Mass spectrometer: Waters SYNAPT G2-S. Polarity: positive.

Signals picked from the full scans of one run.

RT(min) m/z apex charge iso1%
2.85 124.957 4.9e2 - -
2.85 653.494 3.2e2 - -
2.85 784.593 3.0e2 - -
2.85 189.947 2.0e2 - -
2.85 125.964 1.3e2 - -
2.91 266.918 4.9e2 - -
2.91 357.838 3.2e2 - -
2.91 303.883 2.3e2 - -
2.91 114.092 1.9e2 - -
2.96 251.126 1.0e3 - -
2.96 303.179 8.6e2 - -
2.96 209.115 6.4e2 - -
2.96 479.281 4.8e2 - -
2.96 124.965 3.5e2 - -
2.96 215.890 3.0e2 - -
2.96 216.935 2.6e2 - -
2.96 273.891 2.6e2 - -
2.96 231.006 2.6e2 - -
2.96 217.860 2.6e2 - -
2.96 391.197 2.5e2 - -
2.96 145.104 2.0e2 - -
2.96 277.141 2.0e2 - -
2.96 311.836 1.6e2 - -
3.04 179.918 8.9e2 - -
3.04 755.118 7.6e2 2 77
3.04 209.942 6.5e2 - -
3.04 192.930 4.8e2 - -
3.04 210.940 3.4e2 - -
3.04 116.977 3.4e2 - -
3.04 140.990 2.7e2 - -
3.04 224.127 2.6e2 - -
3.04 313.880 2.5e2 - -
3.04 174.129 2.2e2 - -
3.04 249.112 1.9e2 - -
3.10 201.112 1.2e3 - -
3.10 117.960 7.6e2 - -
3.10 125.060 7.0e2 - -
3.10 272.033 6.2e2 - -
3.10 523.309 4.3e2 - -
3.18 273.167 1.7e3 - -
3.18 227.884 8.8e2 - -
3.18 191.932 6.4e2 - -
3.18 755.369 5.7e2 - -
3.18 307.150 4.7e2 - -
3.18 357.843 4.4e2 - -
3.18 421.240 4.3e2 - -
3.18 205.084 4.0e2 - -
3.18 291.861 3.8e2 - -
3.18 755.128 2.9e2 - -
3.18 177.128 2.3e2 - -
3.18 317.853 2.1e2 - -
3.18 105.964 1.7e2 - -
3.18 459.235 1.1e2 - -
3.24 242.108 9.0e2 - -
3.24 193.917 7.1e2 - -
3.24 243.120 6.4e2 - -
3.24 171.152 3.9e2 - -
3.24 159.958 3.6e2 - -
3.24 219.928 3.4e2 - -
3.24 127.979 3.4e2 - -
3.24 275.891 2.8e2 - -
3.24 235.168 1.6e2 - -
3.31 229.141 1.6e3 1 14
3.31 270.908 7.6e2 - -
3.31 156.043 5.4e2 - -
3.31 250.955 4.0e2 - -
3.31 365.103 3.7e2 - -
3.31 257.070 3.5e2 - -
3.31 193.949 2.8e2 - -
3.31 212.881 1.4e2 - -
3.31 328.876 1.4e2 - -
3.31 119.957 1.3e2 - -
3.37 236.939 2.4e3 - -
3.37 114.971 1.4e3 - -
3.37 220.082 5.8e2 - -
3.37 365.106 5.0e2 - -
3.37 755.874 4.4e2 - -
3.37 152.922 3.9e2 - -
3.37 168.919 2.8e2 - -
3.37 363.863 2.1e2 - -
3.37 217.862 2.0e2 - -
3.37 236.166 1.9e2 - -
3.37 179.939 1.4e2 - -
3.43 172.977 8.8e2 - -
3.43 207.099 5.8e2 - -
3.43 220.929 4.1e2 - -
3.43 152.986 3.9e2 - -
3.43 295.151 3.9e2 - -
3.43 237.939 3.8e2 - -
3.43 227.127 3.4e2 - -
3.43 243.900 3.2e2 - -
3.43 211.929 2.8e2 - -
3.43 113.940 2.7e2 - -
3.43 329.847 2.2e2 - -
3.43 242.024 2.2e2 - -
3.43 194.927 1.4e2 - -
3.51 158.191 6.2e2 - -
3.51 391.230 5.4e2 - -
3.51 288.919 4.1e2 - -
3.51 135.044 3.9e2 - -
